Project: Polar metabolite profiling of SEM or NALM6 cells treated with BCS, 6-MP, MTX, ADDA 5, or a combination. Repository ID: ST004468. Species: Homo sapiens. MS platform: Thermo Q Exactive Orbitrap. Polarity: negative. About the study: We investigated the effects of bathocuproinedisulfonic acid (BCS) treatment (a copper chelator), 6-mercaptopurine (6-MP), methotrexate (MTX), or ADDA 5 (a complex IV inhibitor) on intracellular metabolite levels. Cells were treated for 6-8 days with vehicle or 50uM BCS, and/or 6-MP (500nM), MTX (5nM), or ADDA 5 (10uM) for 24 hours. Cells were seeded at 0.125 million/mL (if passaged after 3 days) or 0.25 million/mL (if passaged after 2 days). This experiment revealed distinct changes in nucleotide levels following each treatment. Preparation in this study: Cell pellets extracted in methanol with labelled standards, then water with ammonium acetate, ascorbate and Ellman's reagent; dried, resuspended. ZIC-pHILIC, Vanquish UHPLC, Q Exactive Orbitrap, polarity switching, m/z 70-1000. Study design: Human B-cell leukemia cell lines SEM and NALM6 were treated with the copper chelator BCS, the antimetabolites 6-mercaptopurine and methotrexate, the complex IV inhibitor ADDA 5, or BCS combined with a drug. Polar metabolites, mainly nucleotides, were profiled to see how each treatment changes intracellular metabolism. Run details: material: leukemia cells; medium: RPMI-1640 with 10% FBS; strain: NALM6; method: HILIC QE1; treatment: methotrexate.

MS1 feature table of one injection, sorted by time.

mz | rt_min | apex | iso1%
379.979 | 4.96 | 6.6e5 | -
277.962 | 4.96 | 6.3e5 | -
428.933 | 4.96 | 3.2e5 | -
366.987 | 4.96 | 3.2e5 | -
110.958 | 4.96 | 5.7e6 | -
269.039 | 4.96 | 4.8e6 | -
276.988 | 4.96 | 4.5e6 | -
105.019 | 4.96 | 2.3e6 | -
249.062 | 4.96 | 1.9e6 | 10
164.989 | 4.96 | 1.3e6 | -
169.008 | 4.96 | 1.0e6 | -
793.938 | 4.96 | 7.5e5 | -
136.004 | 4.96 | 4.1e5 | -
165.067 | 4.96 | 3.7e5 | -
146.046 | 4.96 | 3.7e5 | -
131.091 | 4.96 | 3.4e5 | -
183.995 | 4.96 | 3.2e5 | -
123.999 | 4.99 | 3.5e6 | -
106.996 | 4.99 | 3.5e6 | -
99.009 | 4.99 | 1.2e6 | -
123.015 | 4.99 | 1.1e6 | -
120.999 | 4.99 | 7.2e5 | -
154.058 | 5.02 | 1.6e6 | -
125.047 | 5.02 | 6.4e5 | -
229.083 | 5.02 | 6.1e5 | -
216.015 | 5.02 | 6.0e5 | -
203.083 | 5.02 | 5.9e5 | -
114.020 | 5.02 | 5.0e5 | -
182.995 | 5.02 | 4.4e5 | -
230.067 | 5.02 | 3.3e5 | -
211.019 | 5.02 | 3.3e5 | -
123.057 | 5.02 | 3.2e5 | -
148.044 | 5.04 | 7.9e5 | -
197.977 | 5.04 | 5.4e5 | -
129.031 | 5.04 | 4.6e5 | -
201.088 | 5.04 | 4.0e5 | -
90.028 | 5.04 | 3.4e5 | -
208.986 | 5.04 | 3.2e5 | -
394.939 | 5.09 | 1.7e6 | -
378.971 | 5.09 | 8.0e5 | -
379.979 | 5.09 | 6.9e5 | -
449.075 | 5.09 | 4.2e5 | -
174.017 | 5.10 | 6.1e5 | -
272.003 | 5.12 | 2.2e6 | -
128.035 | 5.15 | 5.8e6 | -
276.988 | 5.15 | 5.4e6 | 8
136.041 | 5.15 | 3.1e6 | -
641.945 | 5.15 | 2.6e6 | 28
792.937 | 5.15 | 2.4e6 | 36
381.982 | 5.15 | 1.8e6 | -
152.035 | 5.15 | 1.8e6 | -
261.967 | 5.15 | 1.6e6 | -
410.960 | 5.15 | 1.3e6 | -
217.021 | 5.15 | 1.3e6 | -
416.947 | 5.15 | 1.2e6 | -
277.944 | 5.15 | 1.0e6 | -
306.020 | 5.15 | 9.0e5 | 14
261.949 | 5.15 | 8.2e5 | -
474.959 | 5.15 | 7.4e5 | -
217.977 | 5.15 | 7.0e5 | -
192.030 | 5.15 | 6.4e5 | -
233.972 | 5.15 | 6.1e5 | -
305.052 | 5.15 | 6.0e5 | -
135.971 | 5.15 | 5.8e5 | -
476.956 | 5.15 | 5.8e5 | -
398.957 | 5.15 | 5.8e5 | -
247.967 | 5.15 | 5.7e5 | -
245.016 | 5.15 | 5.6e5 | -
593.959 | 5.15 | 5.1e5 | -
261.010 | 5.15 | 5.0e5 | -
201.088 | 5.15 | 5.0e5 | -
277.961 | 5.15 | 5.0e5 | -
293.176 | 5.15 | 4.8e5 | -
492.951 | 5.15 | 4.7e5 | -
366.987 | 5.15 | 4.2e5 | -
284.846 | 5.15 | 3.7e5 | -
286.843 | 5.15 | 3.3e5 | -
164.035 | 5.15 | 3.2e5 | -
153.989 | 5.15 | 3.2e5 | -
758.967 | 5.18 | 5.3e6 | -
200.018 | 5.18 | 5.5e5 | -
350.009 | 5.20 | 1.9e6 | -
214.072 | 5.20 | 1.5e6 | -
255.233 | 5.20 | 1.2e6 | -
812.921 | 5.20 | 1.2e6 | 38
594.980 | 5.20 | 6.8e5 | -
230.009 | 5.20 | 5.1e5 | -
134.047 | 5.20 | 4.6e5 | -
157.123 | 5.20 | 4.2e5 | -
212.075 | 5.20 | 4.1e5 | -
111.994 | 5.20 | 4.0e5 | -
151.051 | 5.20 | 3.9e5 | -
593.980 | 5.20 | 3.6e5 | -
348.996 | 5.20 | 3.4e5 | -
271.035 | 5.20 | 3.2e5 | -
112.954 | 5.23 | 2.1e6 | -
144.997 | 5.23 | 2.0e6 | -
108.046 | 5.23 | 4.9e5 | -
106.041 | 5.26 | 2.2e6 | -
759.969 | 5.26 | 2.0e6 | 45
83.025 | 5.26 | 1.4e6 | -
168.013 | 5.26 | 1.3e6 | -
261.967 | 5.26 | 1.2e6 | -
380.987 | 5.26 | 1.2e6 | -
166.015 | 5.26 | 1.1e6 | -
196.979 | 5.26 | 1.0e6 | -
284.975 | 5.26 | 9.6e5 | -
319.004 | 5.26 | 7.7e5 | -
365.994 | 5.26 | 7.1e5 | -
283.265 | 5.26 | 6.3e5 | 22
172.958 | 5.26 | 5.0e5 | -
261.949 | 5.26 | 4.9e5 | -
163.077 | 5.26 | 4.5e5 | -
171.988 | 5.26 | 4.4e5 | -
214.010 | 5.26 | 4.1e5 | -
96.960 | 5.26 | 3.8e5 | -
231.051 | 5.26 | 3.7e5 | -
196.041 | 5.26 | 3.7e5 | -
198.015 | 5.26 | 3.4e5 | -
157.014 | 5.26 | 3.1e5 | -
272.003 | 5.28 | 4.2e6 | 11
99.009 | 5.28 | 2.6e6 | -
85.030 | 5.28 | 1.7e6 | -
726.994 | 5.28 | 9.8e5 | -
197.977 | 5.28 | 3.5e5 | -
142.999 | 5.31 | 3.8e6 | -
145.014 | 5.31 | 1.5e6 | -
112.988 | 5.34 | 2.9e6 | -
145.014 | 5.42 | 4.0e6 | -
138.002 | 5.45 | 4.4e6 | -
390.038 | 5.45 | 3.5e6 | -
276.988 | 5.45 | 3.3e6 | 17
123.999 | 5.45 | 2.9e6 | -
217.021 | 5.45 | 2.2e6 | -
260.993 | 5.45 | 2.1e6 | 13
382.966 | 5.45 | 2.0e6 | 17
289.038 | 5.45 | 1.7e6 | 11
373.022 | 5.45 | 1.5e6 | 15
394.944 | 5.45 | 1.2e6 | -
246.023 | 5.45 | 1.1e6 | 16
187.022 | 5.45 | 1.1e6 | -
363.038 | 5.45 | 9.3e5 | 18
316.040 | 5.45 | 9.3e5 | -
245.016 | 5.45 | 9.1e5 | -
167.994 | 5.45 | 9.0e5 | -
379.979 | 5.45 | 7.0e5 | -
153.007 | 5.45 | 4.0e5 | -
107.991 | 5.45 | 3.6e5 | -
194.987 | 5.45 | 3.6e5 | -
98.743 | 5.45 | 3.5e5 | -
213.992 | 5.45 | 3.3e5 | -
362.042 | 5.45 | 3.2e5 | -
102.020 | 5.47 | 2.1e6 | -
184.979 | 5.47 | 4.7e5 | -
349.014 | 5.47 | 4.1e5 | -
641.945 | 5.49 | 4.2e6 | 27
625.950 | 5.49 | 2.0e6 | 27
410.961 | 5.49 | 1.6e6 | -
492.934 | 5.49 | 9.8e5 | -
426.955 | 5.49 | 9.0e5 | 19
261.967 | 5.50 | 1.4e6 | -
593.959 | 5.50 | 6.8e5 | -
277.961 | 5.50 | 5.9e5 | -
219.015 | 5.50 | 5.4e5 | -
261.949 | 5.50 | 4.6e5 | -
145.003 | 5.50 | 4.0e5 | -
233.972 | 5.50 | 3.7e5 | -
383.047 | 5.52 | 4.8e6 | 14
226.997 | 5.52 | 4.0e6 | 10
83.014 | 5.52 | 3.2e6 | -
409.044 | 5.52 | 2.6e6 | 12
426.938 | 5.52 | 2.5e6 | 20
277.944 | 5.52 | 2.4e6 | -
71.014 | 5.52 | 1.9e6 | -
364.053 | 5.52 | 1.8e6 | 21
365.037 | 5.52 | 1.6e6 | 15
209.031 | 5.52 | 1.5e6 | -
350.993 | 5.52 | 1.4e6 | 11
208.986 | 5.52 | 1.4e6 | -
348.030 | 5.52 | 1.2e6 | 25
401.058 | 5.52 | 1.0e6 | -
189.004 | 5.52 | 7.9e5 | -
100.012 | 5.52 | 7.2e5 | -
587.996 | 5.52 | 7.1e5 | -
553.005 | 5.52 | 6.4e5 | 27
254.016 | 5.52 | 6.3e5 | -
422.005 | 5.52 | 6.2e5 | -
245.030 | 5.52 | 6.0e5 | -
263.041 | 5.52 | 5.7e5 | -
425.004 | 5.52 | 5.7e5 | -
411.964 | 5.52 | 4.6e5 | -
599.021 | 5.52 | 4.3e5 | -
72.993 | 5.52 | 4.2e5 | -
226.013 | 5.52 | 4.2e5 | -
247.046 | 5.52 | 4.1e5 | -
235.035 | 5.52 | 4.1e5 | -
584.977 | 5.52 | 4.0e5 | -
557.021 | 5.52 | 4.0e5 | -
543.021 | 5.52 | 3.9e5 | -
365.976 | 5.52 | 3.9e5 | -
